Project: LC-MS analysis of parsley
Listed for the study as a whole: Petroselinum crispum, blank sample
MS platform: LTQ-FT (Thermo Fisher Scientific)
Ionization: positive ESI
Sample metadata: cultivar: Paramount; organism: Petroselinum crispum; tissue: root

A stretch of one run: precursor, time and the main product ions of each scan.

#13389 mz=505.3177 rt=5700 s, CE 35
peak_mz = [145.0216, 176.9730, 251.1360, 486.8342, 487.5078]
h = [99, 1000, 55, 20, 55]

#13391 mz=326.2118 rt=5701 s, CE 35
peak_mz = [107.0269, 117.9900, 134.0786, 181.0954, 182.1010, 184.0555, 185.0713, 186.1600, 196.2004, 198.0825, 199.1099, 200.1961, 210.1115, 212.1944, 224.1913, 226.1672, 227.1004, 228.0727, 240.1940, 241.1432, 242.2189, 254.1869, 255.2604, 256.2991, 266.1755, 268.2109, 269.1568, 280.2454, 282.2554, 283.2113, 284.2158, 298.2617, 308.2419]
h = [24, 25, 26, 22, 101, 93, 26, 48, 21, 1000, 66, 31, 47, 72, 39, 173, 169, 73, 179, 38, 23, 53, 30, 20, 153, 83, 25, 24, 65, 384, 575, 171, 490]

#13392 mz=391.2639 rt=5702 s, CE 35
peak_mz = [275.1602, 276.1973, 277.2288, 278.1954, 345.4217, 373.2973, 374.3057]
h = [72, 56, 196, 108, 23, 768, 1000]

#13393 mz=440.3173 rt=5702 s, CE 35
peak_mz = [228.2702, 246.9758, 261.2564, 287.3354, 313.2697, 355.4284, 356.4382, 376.4030, 381.8160, 391.3302, 393.7648, 397.4137, 399.1226, 403.1982, 408.3679, 408.9767, 422.3824, 423.4139, 425.2006]
h = [66, 129, 41, 73, 45, 61, 37, 41, 86, 1000, 45, 41, 62, 127, 66, 48, 508, 62, 253]

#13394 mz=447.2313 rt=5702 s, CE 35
peak_mz = [139.0443, 144.0945, 163.1682, 233.1178, 285.2362, 293.3635, 299.9065, 305.1121, 306.9789, 309.2021, 317.1329, 328.9706, 339.2145, 361.3586, 367.1980, 376.3239, 385.1626, 391.4204, 412.0685, 415.4740, 419.3842, 428.2033, 429.4557, 430.2633, 437.4032, 445.3679]
h = [63, 134, 71, 71, 110, 134, 55, 126, 110, 110, 86, 95, 163, 55, 110, 79, 142, 86, 79, 139, 102, 47, 1000, 132, 110, 118]

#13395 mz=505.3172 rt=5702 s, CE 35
peak_mz = [145.0058, 177.0044, 251.1510, 431.6513, 437.1473, 487.2801]
h = [83, 1000, 62, 28, 26, 104]

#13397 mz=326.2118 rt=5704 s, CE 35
peak_mz = [107.0546, 118.0333, 134.0471, 148.0981, 181.1011, 182.1774, 184.1395, 185.1849, 186.1714, 198.0649, 199.0721, 200.1480, 209.2266, 210.1620, 212.0639, 213.1244, 224.1983, 226.0964, 227.0782, 228.1628, 240.2040, 241.2131, 242.1909, 254.1837, 255.2422, 256.3223, 266.1879, 267.2372, 268.2225, 269.2691, 280.2852, 282.1734, 283.2176, 284.2699, 298.2169, 308.1991]
h = [27, 30, 24, 28, 29, 105, 105, 35, 50, 1000, 68, 39, 32, 56, 92, 23, 24, 173, 209, 76, 205, 50, 23, 63, 31, 23, 182, 20, 86, 27, 37, 85, 429, 574, 186, 538]

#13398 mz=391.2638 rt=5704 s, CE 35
peak_mz = [275.2274, 276.2667, 277.2533, 278.2787, 345.3318, 373.3170, 374.3179]
h = [83, 44, 228, 89, 20, 1000, 772]

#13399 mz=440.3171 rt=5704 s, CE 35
peak_mz = [131.0489, 224.2530, 236.2241, 258.3228, 277.1306, 293.3414, 297.2717, 299.3277, 315.2809, 316.3326, 337.1617, 342.6720, 355.3979, 356.2803, 365.8306, 366.8930, 370.7409, 381.3833, 391.3947, 398.2476, 422.4008, 423.6518, 425.2368]
h = [57, 76, 118, 95, 57, 44, 63, 51, 69, 100, 126, 124, 69, 69, 76, 124, 50, 124, 1000, 57, 441, 57, 126]

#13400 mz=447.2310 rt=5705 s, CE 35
peak_mz = [215.8438, 241.1101, 302.2274, 304.3184, 329.2838, 363.3774, 385.0211, 401.2286, 403.8590, 405.3849, 408.2359, 411.4646, 419.2609, 420.9007, 422.1463, 429.1611, 431.1754, 438.0093, 445.4918]
h = [90, 81, 98, 98, 136, 114, 181, 177, 90, 81, 152, 97, 211, 194, 131, 1000, 81, 98, 131]

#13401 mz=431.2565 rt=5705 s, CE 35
peak_mz = [136.0546, 153.0408, 181.1568, 201.2386, 219.1483, 223.1886, 224.9304, 234.2211, 235.0239, 255.1466, 259.3157, 264.3335, 281.3445, 287.2337, 297.2134, 305.3325, 311.3571, 317.2375, 320.3903, 327.1754, 332.3834, 333.3196, 343.0355, 357.2201, 375.3871, 377.1445, 385.4192, 387.4390, 388.2056, 394.2760, 395.2868, 403.3769, 412.3909, 413.3437, 414.3507, 421.9206]
h = [55, 88, 158, 72, 60, 72, 63, 42, 55, 51, 43, 42, 56, 38, 147, 42, 120, 292, 75, 43, 34, 51, 372, 51, 135, 72, 219, 43, 158, 51, 199, 47, 606, 1000, 38, 120]

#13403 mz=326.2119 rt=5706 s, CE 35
peak_mz = [107.0177, 118.0465, 134.0523, 146.0807, 181.1271, 182.0756, 184.0922, 185.0740, 186.0899, 198.1124, 199.1017, 200.0233, 209.1011, 210.1175, 212.1439, 213.1942, 224.1962, 226.1472, 227.1112, 228.1793, 240.1672, 241.1157, 242.1796, 254.1953, 255.2092, 266.2345, 267.3290, 268.2086, 269.1863, 280.2820, 282.3210, 283.2327, 284.2401, 298.2671, 308.2775]
h = [27, 22, 25, 21, 25, 103, 81, 33, 49, 1000, 59, 35, 26, 57, 81, 21, 34, 171, 183, 68, 183, 52, 25, 50, 29, 151, 26, 96, 49, 34, 90, 368, 520, 183, 440]

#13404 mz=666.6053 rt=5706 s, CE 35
peak_mz = [276.9224, 311.3433, 329.1677, 341.2685, 343.0743, 345.2154, 366.0847, 395.3878, 403.7169, 431.3171, 449.6636, 505.7174, 515.6675, 525.4767, 536.4126, 537.6266, 549.5308, 576.2492, 577.4190, 579.5858, 587.9547, 592.6940, 620.4112, 621.9634, 625.4887, 634.5367, 635.5799, 648.4971, 649.5293, 650.2076, 658.0413]
h = [59, 84, 68, 69, 79, 59, 49, 107, 82, 99, 44, 59, 54, 150, 64, 59, 59, 69, 39, 54, 69, 132, 74, 49, 59, 54, 59, 1000, 59, 49, 102]

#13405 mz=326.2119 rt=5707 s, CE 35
peak_mz = [106.9897, 129.0640, 181.1028, 182.1224, 183.1190, 184.1056, 185.0571, 186.1208, 198.1294, 199.1218, 200.1319, 210.1781, 212.1313, 213.1778, 224.1788, 226.1645, 227.1182, 228.1246, 240.1971, 241.1632, 242.1339, 249.1417, 254.2397, 255.2021, 256.3068, 266.2264, 267.2296, 268.2254, 281.2403, 283.3410, 284.2751, 285.2529, 298.2905, 299.2691, 308.2894, 309.2552]
h = [29, 31, 27, 112, 37, 100, 41, 46, 1000, 227, 46, 64, 91, 73, 33, 154, 237, 93, 179, 80, 31, 40, 51, 44, 33, 153, 46, 66, 38, 373, 579, 122, 178, 47, 472, 552]

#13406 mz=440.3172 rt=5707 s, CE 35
peak_mz = [207.7745, 248.2396, 266.2684, 311.9548, 314.0035, 327.2584, 365.9615, 369.9922, 376.2657, 379.7913, 385.3935, 391.3206, 399.2518, 408.4238, 422.3650, 425.0907, 432.9267]
h = [47, 79, 40, 75, 39, 94, 130, 47, 65, 47, 75, 1000, 47, 71, 260, 164, 141]

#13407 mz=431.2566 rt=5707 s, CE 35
peak_mz = [127.0681, 153.1379, 182.8795, 207.1795, 209.1998, 246.2996, 261.2241, 268.3224, 285.7221, 287.0595, 304.1814, 311.2844, 315.3786, 317.2448, 326.3496, 342.4099, 343.0629, 347.1997, 347.8123, 357.1912, 361.0701, 362.9090, 364.9777, 373.3718, 382.2323, 385.3269, 390.1687, 401.1045, 403.3191, 408.0085, 411.3177, 412.6851, 413.3716, 414.2866, 415.0732, 422.4640]
h = [110, 79, 69, 118, 104, 95, 79, 69, 122, 79, 268, 158, 134, 250, 69, 74, 228, 80, 183, 118, 156, 121, 69, 179, 99, 132, 69, 94, 273, 85, 96, 461, 1000, 133, 94, 95]

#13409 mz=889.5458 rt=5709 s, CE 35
peak_mz = [550.5615, 551.3715, 579.3843, 583.3439, 609.5922, 610.5935, 611.3611, 861.2094, 861.8602]
h = [73, 497, 38, 39, 41, 295, 1000, 62, 156]

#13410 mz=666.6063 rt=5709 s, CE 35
peak_mz = [271.2240, 338.4139, 386.9420, 415.7804, 419.7869, 420.3939, 440.3262, 464.4120, 486.2896, 493.2207, 506.5170, 513.5547, 520.3086, 525.6043, 533.3200, 546.4934, 549.6136, 551.2896, 566.6042, 569.2874, 577.8493, 589.4110, 596.1891, 599.3866, 601.6569, 604.5597, 620.6027, 624.9278, 634.7964, 636.4791, 642.7427, 644.1196, 648.4887]
h = [166, 137, 138, 124, 236, 139, 274, 208, 244, 123, 166, 208, 292, 259, 189, 189, 244, 152, 194, 180, 110, 197, 334, 423, 208, 124, 138, 331, 264, 152, 180, 539, 1000]

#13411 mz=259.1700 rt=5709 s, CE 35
peak_mz = [78.8985, 80.9878, 82.8828, 90.8881, 92.8682, 102.8520, 104.9751, 106.9579, 114.9270, 117.0347, 119.0337, 120.9048, 125.0217, 127.9128, 128.9817, 131.0100, 133.0009, 141.0446, 142.0265, 143.0086, 145.1001, 147.0119, 155.0178, 157.0690, 159.0244, 160.9545, 166.0389, 167.0692, 169.1218, 171.0795, 175.0246, 181.1667, 185.1174, 199.0596, 231.1665, 241.2203]
h = [41, 27, 26, 71, 37, 27, 107, 38, 51, 48, 47, 39, 28, 48, 181, 72, 85, 52, 64, 131, 63, 46, 118, 135, 30, 1000, 33, 25, 40, 79, 54, 32, 49, 29, 25, 54]

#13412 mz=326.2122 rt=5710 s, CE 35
peak_mz = [111.0305, 118.0564, 129.0346, 143.0268, 155.0135, 182.0971, 184.0977, 185.0820, 186.1027, 198.1111, 199.1529, 200.0642, 210.0656, 212.1437, 213.1898, 226.1460, 227.0752, 228.0850, 240.2096, 241.1164, 242.1358, 249.3060, 254.1713, 255.2694, 266.2664, 267.2118, 268.1766, 281.3361, 282.3445, 283.2810, 284.2151, 285.2659, 291.3183, 298.2855, 308.2612, 309.2390]
h = [38, 31, 58, 35, 46, 93, 94, 45, 42, 804, 169, 42, 54, 73, 87, 129, 237, 86, 142, 73, 31, 93, 38, 34, 116, 46, 55, 42, 55, 339, 467, 108, 38, 151, 381, 1000]

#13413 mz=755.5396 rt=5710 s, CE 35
peak_mz = [421.0447, 447.9480, 477.4686, 493.3979, 498.0417, 503.5107, 549.5231, 575.2619, 575.9746, 589.5331, 612.9107, 651.7353, 684.5051, 687.2068, 695.8655, 702.0340, 718.5642, 720.0102, 736.1069, 737.0820, 737.7611]
h = [153, 143, 174, 109, 190, 396, 207, 111, 129, 427, 223, 223, 175, 126, 249, 142, 176, 414, 428, 1000, 952]

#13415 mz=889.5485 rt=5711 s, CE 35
peak_mz = [550.3437, 551.4242, 579.5039, 583.3978, 610.4109, 611.3666, 860.7789, 861.6751]
h = [74, 479, 38, 32, 219, 1000, 33, 171]

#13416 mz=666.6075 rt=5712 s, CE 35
peak_mz = [201.0594, 234.1394, 334.3795, 335.2658, 387.3613, 444.6780, 453.3762, 456.9683, 485.4567, 490.7219, 503.0456, 525.5220, 532.3425, 539.5764, 549.6898, 579.2230, 598.1707, 603.5321, 606.4896, 610.4403, 618.6179, 631.2441, 634.3772, 638.3859, 644.2183, 647.5880, 648.4470]
h = [83, 50, 108, 216, 100, 101, 108, 60, 83, 108, 83, 155, 100, 108, 75, 85, 75, 164, 117, 75, 83, 83, 207, 74, 142, 100, 1000]

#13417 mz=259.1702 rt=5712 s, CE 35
peak_mz = [76.9360, 78.9219, 91.0046, 104.9814, 106.9740, 109.0454, 115.0000, 117.0033, 118.9641, 121.0647, 127.9723, 129.0160, 130.9268, 133.0090, 135.0401, 140.9910, 143.0482, 144.9495, 147.0551, 153.0356, 155.0117, 157.0402, 159.0770, 160.9299, 164.9712, 167.0993, 169.0567, 171.1310, 175.1141, 181.0236, 183.0598, 185.0390, 199.1112, 203.1049, 231.1141, 241.2034]
h = [21, 57, 76, 113, 35, 35, 41, 73, 67, 33, 31, 138, 63, 58, 21, 45, 121, 53, 67, 27, 124, 139, 34, 1000, 27, 34, 41, 99, 44, 29, 22, 32, 33, 40, 25, 65]

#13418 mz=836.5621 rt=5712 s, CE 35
peak_mz = [263.2588, 265.1541, 331.0782, 337.2813, 343.4052, 361.4343, 393.6844, 439.2552, 460.4893, 482.7222, 539.3846, 560.5633, 571.5644, 575.6728, 584.5760, 591.6611, 595.5622, 608.2960, 632.0858, 634.9011, 636.5015, 639.7576, 644.3665, 675.1296, 707.5757, 754.9611, 777.7748, 790.3757, 791.7851, 794.4003, 796.3541, 801.3570, 802.8029, 818.0417, 818.7676, 819.6340]
h = [33, 33, 71, 692, 37, 37, 75, 50, 46, 46, 832, 41, 50, 1000, 33, 75, 34, 71, 75, 84, 88, 58, 103, 73, 50, 62, 87, 46, 78, 37, 113, 116, 37, 176, 176, 116]

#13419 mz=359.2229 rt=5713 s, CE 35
peak_mz = [106.9704, 117.0302, 131.0351, 133.0170, 135.1058, 143.1166, 145.0872, 155.0963, 157.0776, 159.1098, 161.0606, 164.9988, 169.0993, 173.0162, 176.9834, 179.1032, 185.1062, 187.1306, 189.0641, 191.1041, 201.1476, 203.1443, 205.0341, 207.1837, 215.1720, 219.0982, 229.2362, 241.0903, 247.1653, 251.2825, 257.2393, 265.3187, 275.3088, 303.2792, 341.3701, 342.2445]
h = [82, 87, 81, 207, 164, 82, 260, 146, 162, 238, 152, 81, 147, 234, 94, 174, 87, 147, 141, 88, 272, 92, 126, 74, 109, 581, 274, 70, 211, 388, 646, 124, 781, 112, 1000, 91]

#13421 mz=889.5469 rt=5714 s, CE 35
peak_mz = [550.4298, 551.3688, 579.2669, 583.4323, 609.6180, 610.5646, 611.3621, 860.9346, 861.7715]
h = [79, 483, 26, 38, 21, 274, 1000, 38, 187]

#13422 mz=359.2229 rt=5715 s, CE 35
peak_mz = [106.9578, 117.0088, 119.0586, 131.0233, 133.0446, 135.0053, 140.8837, 142.9843, 145.0225, 147.0565, 149.0741, 155.0885, 159.1646, 161.0407, 165.0755, 173.0617, 175.2267, 177.1725, 179.0970, 187.1985, 189.1783, 191.1058, 201.0961, 203.1439, 205.1836, 207.2008, 211.2057, 215.2708, 219.1281, 229.2225, 247.2213, 251.2531, 257.1636, 265.2252, 275.1159, 303.2299]
h = [133, 204, 112, 139, 183, 170, 123, 182, 414, 125, 165, 129, 442, 315, 129, 389, 109, 241, 152, 283, 149, 114, 485, 165, 123, 132, 209, 193, 1000, 302, 369, 409, 593, 144, 962, 199]

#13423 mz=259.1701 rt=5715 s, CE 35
peak_mz = [78.8713, 90.9620, 93.0086, 94.9948, 102.9374, 105.0377, 107.0061, 109.0266, 115.0249, 117.1595, 119.0521, 125.0341, 128.0466, 129.0199, 131.0247, 133.0459, 135.0002, 141.0361, 142.0389, 143.0317, 145.0724, 146.9957, 155.1172, 157.0797, 159.1214, 160.9705, 169.1000, 171.1244, 173.0916, 181.1718, 184.0720, 185.0970, 199.1478, 203.0942, 231.1922, 241.2057]
h = [41, 71, 43, 23, 30, 95, 37, 26, 44, 55, 46, 23, 29, 141, 56, 68, 26, 41, 48, 128, 64, 35, 127, 94, 35, 1000, 45, 80, 31, 23, 24, 59, 43, 21, 27, 67]

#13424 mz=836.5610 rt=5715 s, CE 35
peak_mz = [294.1666, 313.3246, 330.8693, 373.2823, 435.4228, 465.2384, 488.2631, 511.5463, 539.2970, 539.9351, 563.3083, 575.5211, 598.0544, 610.3259, 626.4789, 627.6307, 635.2944, 654.6004, 666.6055, 685.4282, 707.4849, 734.9056, 735.6870, 776.0414, 783.6753, 801.4405, 802.8062, 804.6926, 808.5634, 817.3227, 817.9228, 818.5634, 819.3930]
h = [21, 840, 105, 33, 36, 39, 48, 39, 1000, 46, 320, 720, 21, 36, 24, 24, 30, 36, 33, 27, 27, 42, 39, 21, 38, 302, 24, 36, 53, 33, 36, 312, 53]

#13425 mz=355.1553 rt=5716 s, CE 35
peak_mz = [219.0769, 267.0504, 287.1300, 295.2246, 313.2128, 314.1544, 331.0302, 332.0423, 336.3495, 337.3369]
h = [96, 83, 730, 71, 1000, 196, 455, 75, 145, 123]

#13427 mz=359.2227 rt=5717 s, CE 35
peak_mz = [116.9809, 128.9833, 130.9881, 132.9765, 135.0106, 145.0724, 146.9007, 149.1108, 157.0354, 159.0137, 161.0653, 163.0175, 165.0623, 166.9085, 169.0160, 171.1024, 172.9548, 177.1479, 179.0403, 183.1568, 187.0551, 190.9839, 193.1758, 201.0440, 203.2188, 205.1110, 211.0978, 219.1663, 229.1897, 233.1005, 245.2791, 247.2504, 257.1883, 273.2050, 275.1420, 341.3626]
h = [106, 91, 207, 119, 187, 246, 151, 131, 137, 263, 216, 156, 112, 177, 125, 94, 219, 176, 181, 128, 460, 177, 131, 428, 91, 196, 118, 1000, 225, 92, 179, 155, 601, 101, 880, 949]

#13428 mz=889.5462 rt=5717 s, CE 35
peak_mz = [551.3193, 552.3204, 579.4396, 583.3189, 611.3137, 612.4095, 861.6685, 862.6457]
h = [424, 182, 21, 29, 1000, 380, 115, 109]

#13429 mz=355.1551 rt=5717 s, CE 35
peak_mz = [219.0173, 261.1679, 267.0020, 284.7978, 287.0215, 295.2513, 296.2066, 313.1884, 314.2488, 331.0414, 332.2777, 336.3095, 337.2616]
h = [54, 20, 63, 39, 403, 65, 23, 1000, 221, 466, 58, 125, 91]

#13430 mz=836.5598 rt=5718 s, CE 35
peak_mz = [257.2714, 261.9528, 313.2774, 331.1784, 337.2753, 408.2107, 430.3517, 439.2112, 445.0061, 539.3695, 545.6084, 563.3941, 568.3653, 575.5809, 576.2280, 593.6873, 616.5508, 654.2746, 667.3486, 678.9844, 700.0165, 707.3454, 737.4774, 754.7326, 773.8500, 775.8149, 780.7178, 783.7629, 793.1005, 801.5157, 804.2786, 806.8379, 813.5885, 817.4734, 818.6453, 819.4254]
h = [55, 44, 1000, 140, 348, 44, 55, 52, 41, 951, 55, 251, 43, 674, 36, 55, 37, 41, 73, 34, 41, 138, 48, 66, 74, 37, 63, 89, 44, 285, 85, 41, 41, 63, 333, 139]

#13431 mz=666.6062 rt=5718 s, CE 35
peak_mz = [337.4013, 351.3147, 381.0438, 395.1793, 415.3268, 419.3568, 422.8991, 429.1456, 461.3621, 462.7524, 465.2444, 467.6863, 493.6736, 499.1515, 502.9100, 519.1511, 521.4053, 529.4263, 541.9850, 546.7776, 553.5665, 555.7111, 565.5701, 567.5147, 598.7189, 599.4957, 604.4433, 606.4529, 607.4293, 617.8799, 621.0285, 630.5873, 631.7628, 635.5657, 649.3935, 650.4744]
h = [44, 56, 48, 44, 96, 40, 40, 59, 44, 72, 75, 55, 72, 60, 68, 44, 45, 124, 103, 91, 64, 52, 41, 44, 93, 490, 52, 52, 108, 271, 163, 103, 128, 95, 1000, 313]

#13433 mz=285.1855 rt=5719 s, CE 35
peak_mz = [90.9831, 107.0151, 114.9985, 116.9770, 119.0424, 127.0297, 129.0196, 131.0084, 133.0885, 140.9913, 143.0148, 145.0039, 147.0039, 149.0161, 155.0130, 157.0260, 158.9840, 161.0410, 169.0889, 171.1043, 173.0484, 175.1269, 182.0732, 183.0330, 185.0475, 187.1350, 197.1388, 199.0392, 201.0985, 211.1753, 215.0797, 225.1454, 241.2290, 243.1423, 256.1848, 267.2186]
h = [43, 56, 52, 196, 44, 97, 67, 159, 72, 111, 93, 1000, 99, 410, 105, 278, 389, 92, 83, 105, 118, 56, 140, 199, 87, 111, 92, 43, 129, 47, 68, 47, 54, 338, 79, 133]

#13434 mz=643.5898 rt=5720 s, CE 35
peak_mz = [225.2709, 231.0186, 263.1060, 299.0197, 323.0248, 325.2413, 329.2581, 345.2008, 356.0049, 410.2896, 429.2255, 431.3936, 460.2748, 469.4496, 471.4962, 473.5198, 495.4700, 515.4086, 538.1332, 568.1942, 573.2568, 576.4901, 580.3856, 581.4632, 589.6847, 596.9996, 602.3113, 607.6524, 609.1511, 625.3558, 626.0334, 627.4698]
h = [82, 99, 131, 90, 131, 148, 107, 82, 91, 74, 98, 106, 107, 90, 99, 82, 82, 116, 98, 167, 74, 107, 58, 147, 66, 85, 115, 148, 83, 1000, 65, 196]

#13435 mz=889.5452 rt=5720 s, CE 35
peak_mz = [550.5815, 551.3353, 552.4109, 579.3116, 583.4366, 610.4247, 611.3532, 612.3488, 861.6945, 862.7161]
h = [33, 408, 175, 24, 36, 85, 1000, 391, 161, 114]

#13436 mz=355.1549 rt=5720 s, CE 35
peak_mz = [218.9906, 267.1139, 287.1586, 295.2329, 313.2133, 314.1427, 331.0757, 332.2231, 336.2480, 337.3321]
h = [120, 83, 1000, 37, 789, 213, 388, 67, 97, 149]
